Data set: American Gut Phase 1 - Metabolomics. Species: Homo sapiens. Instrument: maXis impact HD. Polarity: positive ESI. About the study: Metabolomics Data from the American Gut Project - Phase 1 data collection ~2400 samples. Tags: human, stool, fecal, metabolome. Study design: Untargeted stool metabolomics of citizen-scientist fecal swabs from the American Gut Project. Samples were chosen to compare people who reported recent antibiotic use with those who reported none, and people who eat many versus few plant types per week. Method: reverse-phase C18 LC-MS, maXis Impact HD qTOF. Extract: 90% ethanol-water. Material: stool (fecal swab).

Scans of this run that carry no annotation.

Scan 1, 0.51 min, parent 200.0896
**vs [> 50 %]** 200.0899
**s [15–50 %]** 138.1038; 155.9787
**m [4–15 %]** 84.0825; 126.0546; 136.1127; 137.0723; 140.1050; 168.0625; 170.0364; 176.0044; 178.0363; 182.0960; 182.1176; 183.0870; 198.1828

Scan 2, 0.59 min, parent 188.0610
**vs [> 50 %]** 163.9369; 188.0586
**s [15–50 %]** 84.9621; 90.9464; 113.9639; 114.9725; 117.9637; 127.0515; 128.9402; 130.0246; 135.9431; 141.0729; 159.0736; 164.0259; 177.0141; 183.9533

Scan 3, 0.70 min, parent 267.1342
**vs [> 50 %]** 136.0620
**s [15–50 %]** 137.0529
**m [4–15 %]** 84.0837; 126.0938; 130.0859; 150.0591; 153.9770; 158.0376; 162.9624; 165.0999; 177.0049; 178.9265; 180.1023; 189.9955; 211.9458; 213.0701; 238.9840; 241.0030; 249.1280

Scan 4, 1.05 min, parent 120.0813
**vs [> 50 %]** 120.0809
**s [15–50 %]** 120.0111
**m [4–15 %]** 119.0883; 120.0488

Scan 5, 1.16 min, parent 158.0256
**vs [> 50 %]** 125.0026; 158.0263
**s [15–50 %]** 114.9693
**m [4–15 %]** 95.9773; 97.9719; 113.0272; 117.9648; 126.0064; 144.0666; 145.0568; 147.9301

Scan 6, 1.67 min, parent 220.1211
**vs [> 50 %]** 90.0558; 202.1052
**s [15–50 %]** 113.9819; 130.0871; 131.0033; 144.9774; 160.0934; 182.9981; 203.1072
**m [4–15 %]** 184.0959

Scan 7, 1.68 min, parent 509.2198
**vs [> 50 %]** 509.2195
**s [15–50 %]** 397.1644; 428.8961
**m [4–15 %]** 130.0072; 133.0760; 160.0583; 196.0774; 200.0010; 222.0792; 227.0695; 242.0761; 250.0793; 339.2157; 340.1064; 343.1852; 344.3957; 354.1300; 366.1509; 370.1753; 398.1676; 404.6584; 410.6861; 412.9163; 413.1150; 413.9253; 415.2467; 415.3028; 448.3406; 479.2016; 489.9948; 491.1908

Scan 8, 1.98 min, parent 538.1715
**vs [> 50 %]** 538.1725
**m [4–15 %]** 159.0010; 172.9930; 186.0124; 203.0055; 204.1092; 209.0725; 212.0337; 224.9945; 226.9921; 235.9922; 255.0938; 264.0018; 282.0532; 282.9076; 291.0695; 291.9962; 296.0503; 301.9959; 314.0705; 333.0308; 348.0969; 366.1033; 413.1135; 415.9985; 419.1603; 421.9799; 425.0569; 428.5077; 435.0555; 443.0952; 473.2052; 499.2608; 511.7391; 528.7266; 535.2128

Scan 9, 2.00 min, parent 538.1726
**vs [> 50 %]** 538.1714
**m [4–15 %]** 120.0808; 153.9943; 160.0074; 185.0209; 202.8812; 209.0151; 210.0332; 211.0226; 218.9939; 223.0357; 224.9897; 243.0326; 254.0177; 255.9967; 260.0717; 285.2177; 295.9908; 310.1186; 314.0649; 315.0588; 320.0991; 332.0660; 337.0610; 344.0717; 353.0596; 372.0008; 396.9788; 407.9568; 415.1855; 427.0648; 434.1653; 438.0053; 472.3222; 536.1302; 536.1818

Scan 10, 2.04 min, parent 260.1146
**vs [> 50 %]** 113.0616; 130.0481; 203.0840
**s [15–50 %]** 134.0464; 147.1117; 163.9769; 186.0865; 215.0595; 219.1004; 224.0558; 242.9135

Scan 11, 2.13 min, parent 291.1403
**vs [> 50 %]** 291.1383
**m [4–15 %]** 101.0562; 117.0550; 157.0490; 158.0447; 166.0904; 183.0806; 203.0772; 211.0367; 228.0910; 247.0292; 256.0823; 282.9847

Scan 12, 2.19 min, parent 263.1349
**vs [> 50 %]** 261.1301
**s [15–50 %]** 263.1343

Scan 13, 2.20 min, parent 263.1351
**vs [> 50 %]** 261.1287
**s [15–50 %]** 263.1358

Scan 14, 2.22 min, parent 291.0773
**vs [> 50 %]** 289.0874
**s [15–50 %]** 291.0799
**m [4–15 %]** 194.1159; 203.2084; 221.0801; 223.1400; 229.0999; 258.0958
**w [≤ 4 %]** 85.0284; 98.9853; 115.0101; 143.1189; 144.0686; 212.0900; 231.0848; 234.9494; 243.8476; 246.0863; 265.0898; 286.1725; 289.0435

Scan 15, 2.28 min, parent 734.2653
**vs [> 50 %]** 734.2717
**m [4–15 %]** 117.0702; 131.0029; 221.0524; 227.0601; 286.9345; 288.1251; 337.0368; 358.1043; 360.2044; 373.4493; 385.1575; 398.0161; 413.1411; 415.0471; 437.9131; 440.1479; 443.0451; 463.9765; 469.0139; 493.1487; 515.1287; 534.9967; 546.6099; 561.1643; 575.1618; 583.2516; 605.1805; 619.0843; 644.0273; 659.2228; 674.2370; 695.6122; 701.0829; 713.2932; 714.0858

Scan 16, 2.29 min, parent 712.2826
**vs [> 50 %]** 712.2863
**s [15–50 %]** 323.1261; 341.1179; 369.1356; 522.1972; 540.1901; 541.1950
**m [4–15 %]** 231.0501; 269.1009; 271.0554; 273.0715; 285.9923; 313.1434; 329.1427; 340.1234; 341.1508; 361.1029; 379.4102; 408.1079; 408.1545; 425.2863; 426.1638; 448.0580; 455.1849; 483.1793; 494.1920; 512.2188; 528.7729; 554.8937; 557.2233; 567.2576; 575.0226; 591.2083; 628.6678; 642.1394; 684.2994

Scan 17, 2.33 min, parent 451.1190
**vs [> 50 %]** 451.1209
**m [4–15 %]** 89.0614; 142.9220; 146.0636; 149.0081; 151.0350; 161.0006; 165.0126; 200.0198; 223.1075; 234.9737; 246.0869; 265.0822; 270.8391; 274.1282; 285.0283; 291.0739; 297.0037; 321.1236; 321.1704; 329.1863; 331.1717; 333.1379; 365.6931; 379.6787; 390.9430; 409.0776; 416.1440
**w [≤ 4 %]** 243.1190; 349.2181; 353.1213; 406.0768; 449.1392

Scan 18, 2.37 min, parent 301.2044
**vs [> 50 %]** 283.1741
**s [15–50 %]** 89.0604; 133.0854
**m [4–15 %]** 177.1122; 284.1756
**w [≤ 4 %]** 195.1222; 239.1470

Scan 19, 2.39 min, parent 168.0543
**vs [> 50 %]** 168.0545
**s [15–50 %]** 139.0522
**m [4–15 %]** 84.9590; 117.0394; 126.0439; 146.0412; 148.0578; 155.0465
**w [≤ 4 %]** 85.9609; 107.0197; 113.0368; 114.9720; 122.0394; 125.9971; 133.0298; 135.0508; 144.9626; 147.0405; 150.9912; 159.0823; 164.9515; 166.0735

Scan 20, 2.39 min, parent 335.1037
**vs [> 50 %]** 333.1143; 335.1080
**m [4–15 %]** 233.0687; 251.0788; 275.1098
**w [≤ 4 %]** 176.0955; 276.1081; 333.0486

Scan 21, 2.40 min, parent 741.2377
**vs [> 50 %]** 741.2361
**m [4–15 %]** 370.0896; 398.0886; 455.1054; 512.1268; 541.1583; 569.1531; 570.1626; 695.2393; 713.2447; 739.2332
**w [≤ 4 %]** 140.9870; 181.9981; 184.0317; 199.0140; 226.0248; 238.0277; 239.0260; 243.0249; 245.0144; 256.0399; 266.0234; 272.0250; 280.0312; 307.0880; 322.9850; 338.0449; 339.0151; 380.0634; 381.0695; 394.0598; 397.0694; 399.0965; 435.0689; 456.1068; 586.1830

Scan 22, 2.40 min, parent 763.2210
**vs [> 50 %]** 763.2223
**m [4–15 %]** 308.0320; 345.0273; 363.0431; 430.0354; 742.2465; 760.2103; 760.4214; 760.7100; 761.2222
**w [≤ 4 %]** 123.0199; 130.0780; 260.0092; 263.0162; 265.0530; 289.0034; 308.7463; 310.0199; 312.0712; 317.0366; 327.9982; 343.0139; 388.0269; 396.0780; 429.0654; 446.0517; 455.1043; 518.7368; 527.3110; 585.3372; 601.1403; 615.0899; 637.6153; 759.1834; 760.3156; 761.1793

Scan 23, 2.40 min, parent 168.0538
**vs [> 50 %]** 168.0554
**s [15–50 %]** 139.0517
**m [4–15 %]** 84.9615; 104.0290; 113.0366; 126.9479; 133.0164; 143.9936; 146.0363; 152.9641; 155.0472
**w [≤ 4 %]** 100.9883; 102.9698; 125.9836; 132.8846; 132.9829; 139.0088; 139.9819; 144.9781; 151.0886; 162.0057; 163.0285

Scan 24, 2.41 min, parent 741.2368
**vs [> 50 %]** 741.2382
**m [4–15 %]** 398.0901; 541.1501; 569.1551; 570.1653; 739.2388
**w [≤ 4 %]** 155.0112; 181.0016; 183.0127; 184.0062; 201.0314; 218.0342; 254.0236; 258.0527; 276.0409; 278.0538; 284.0348; 297.0266; 338.0491; 339.0550; 366.0328; 370.0913; 378.9690; 380.0657; 392.0817; 397.0738; 399.0934; 426.0731; 455.1164; 512.1349; 534.1097; 568.1678; 571.1517; 679.2390; 681.2015; 713.2474

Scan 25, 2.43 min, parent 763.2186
**vs [> 50 %]** 763.2171
**m [4–15 %]** 244.0687; 246.9963; 250.0757; 275.0594; 293.0298; 298.6935; 301.0297; 303.0181; 306.0329; 307.0167; 307.1505; 319.0075; 321.0239; 336.0732; 356.0406; 359.0766; 360.0368; 363.0344; 378.0193; 391.0576; 414.0599; 417.0720; 433.0692; 452.0479; 480.9539; 521.0718; 564.1268; 582.0441; 630.0353; 648.1549; 698.2269; 723.2142; 759.4456; 760.2025; 761.2294

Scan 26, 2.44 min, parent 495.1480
**vs [> 50 %]** 495.1493
**m [4–15 %]** 179.0765; 374.1704; 375.1988; 432.7113; 493.1499
**w [≤ 4 %]** 89.0651; 118.0834; 133.0982; 173.9940; 181.1329; 186.0903; 212.0837; 213.0427; 235.1185; 238.0740; 248.0524; 252.1305; 255.0203; 265.1067; 302.1367; 303.1008; 304.2134; 324.0785; 334.9059; 357.0799; 359.2241; 363.3646; 376.0894; 406.0776; 439.1557; 450.8441; 453.0025; 474.1414; 474.6588; 477.9975

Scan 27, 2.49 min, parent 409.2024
**vs [> 50 %]** 409.2036
**s [15–50 %]** 365.1512
**m [4–15 %]** 149.1032; 149.1310; 177.0413; 181.0725; 182.0765; 188.0622; 189.0433; 207.0522; 217.0284; 217.9400; 227.1041; 233.0643; 233.1461; 241.0683; 241.0927; 248.1490; 251.0843; 255.1114; 255.1600; 259.0113; 263.0979; 268.0725; 269.0834; 277.0279; 277.0977; 305.1729; 321.2031; 329.0592; 351.9630; 365.0826; 394.1317; 406.1870; 407.0341; 407.2126

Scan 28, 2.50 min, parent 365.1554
**vs [> 50 %]** 365.1552
**s [15–50 %]** 363.1630
**m [4–15 %]** 182.0794
**w [≤ 4 %]** 115.0906; 121.0831; 138.0877; 149.0235; 155.9715; 157.1021; 163.0291; 166.0836; 171.1351; 177.0445; 209.0491; 219.0664; 223.0934; 231.0882; 235.9533; 251.0665; 252.1013; 267.0660; 277.0878; 279.0319; 288.2993; 291.0571; 305.1568; 306.1557; 319.1055; 321.1201; 326.0947; 337.0139; 347.1305; 347.1700; 353.1057

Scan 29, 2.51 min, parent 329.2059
**vs [> 50 %]** 89.0605; 133.0857; 327.2002
**s [15–50 %]** 177.1113
**m [4–15 %]** 90.0644; 134.0890; 178.1120; 221.1368; 239.1490; 283.1748; 329.2067
**w [≤ 4 %]** 195.1220; 284.1728

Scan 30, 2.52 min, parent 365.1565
**vs [> 50 %]** 363.1621
**m [4–15 %]** 305.1555; 365.1590

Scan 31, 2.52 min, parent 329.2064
**vs [> 50 %]** 89.0604; 133.0856; 327.2010
**s [15–50 %]** 134.0893; 177.1108
**m [4–15 %]** 90.0643; 178.1150; 221.1355; 239.1490; 283.1734; 329.2085
**w [≤ 4 %]** 107.0697

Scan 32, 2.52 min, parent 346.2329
**vs [> 50 %]** 327.2006
**s [15–50 %]** 89.0603; 133.0856; 328.2033
**m [4–15 %]** 134.0897; 177.1113; 221.1365; 239.1475; 329.2055; 344.2300

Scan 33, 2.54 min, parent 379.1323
**vs [> 50 %]** 377.1399; 379.1330
**s [15–50 %]** 319.1364
**m [4–15 %]** 321.1226
**w [≤ 4 %]** 189.0403; 207.0529; 233.0667; 277.0926; 320.1388

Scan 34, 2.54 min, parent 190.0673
**vs [> 50 %]** 190.0675
**m [4–15 %]** 126.0450; 139.0519; 148.0575; 161.0654; 168.0579
**w [≤ 4 %]** 119.0040; 121.9673; 127.1147; 133.0200; 141.0508; 145.0155; 146.0383; 169.0557; 171.0513; 176.9804; 186.9887

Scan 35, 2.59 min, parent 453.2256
**vs [> 50 %]** 453.2302
**m [4–15 %]** 152.0713; 207.1774; 219.0967; 233.1903; 239.0250; 259.0875; 284.0686; 287.1025; 299.8745; 301.8396; 310.9548; 325.0028; 327.0685; 361.1151; 393.1656; 431.3236; 433.6743; 443.2027; 451.2081
**w [≤ 4 %]** 115.9583; 175.0841; 198.0882; 398.1930; 436.2168

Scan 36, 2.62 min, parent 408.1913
**vs [> 50 %]** 408.1924
**s [15–50 %]** 319.1351
**m [4–15 %]** 118.9911; 123.0552; 152.0602; 164.0684; 193.0409; 205.0940; 218.1021; 224.9398; 226.1191; 235.1114; 251.0816; 251.1365; 263.0896; 267.1169; 269.1425; 299.0132; 305.1516; 331.2137; 363.1549; 365.1525; 373.9369; 406.0594; 406.1204; 406.1822; 406.6895
**w [≤ 4 %]** 339.2061

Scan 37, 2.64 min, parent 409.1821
**vs [> 50 %]** 409.1826
**s [15–50 %]** 407.1905
**w [≤ 4 %]** 217.1082; 269.0072; 349.1785; 407.1270

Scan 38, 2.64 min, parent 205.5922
**vs [> 50 %]** 161.0661; 183.0768
**s [15–50 %]** 139.0526; 189.0438
**m [4–15 %]** 116.0706; 117.0394; 128.9483; 129.0504; 135.0472; 145.0080; 148.0468; 148.0593; 152.0610; 155.0228; 158.1532; 163.0284; 165.0304; 181.0416; 184.0798; 196.0902; 203.1139
**w [≤ 4 %]** 119.0030; 161.0201; 186.9713

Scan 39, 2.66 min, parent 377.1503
**vs [> 50 %]** 243.0864; 377.1455
**m [4–15 %]** 170.0714; 172.0845; 200.0795; 216.0748; 359.1331
**w [≤ 4 %]** 74.9765; 81.0338; 84.9647; 131.0444; 133.0915; 171.0908; 183.0841; 197.0952; 198.0605; 224.1047; 228.0373; 228.1157; 229.1113; 232.8697; 236.9505; 244.0916; 257.1057; 265.0695; 278.1006; 291.0677; 317.1351; 329.3439; 331.2183; 341.1334; 360.1415; 375.1065; 375.2318

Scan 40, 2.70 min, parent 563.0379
**vs [> 50 %]** 293.0117
**m [4–15 %]** 156.0130; 271.0287; 294.0215; 295.0100; 481.2612
**w [≤ 4 %]** 482.2681
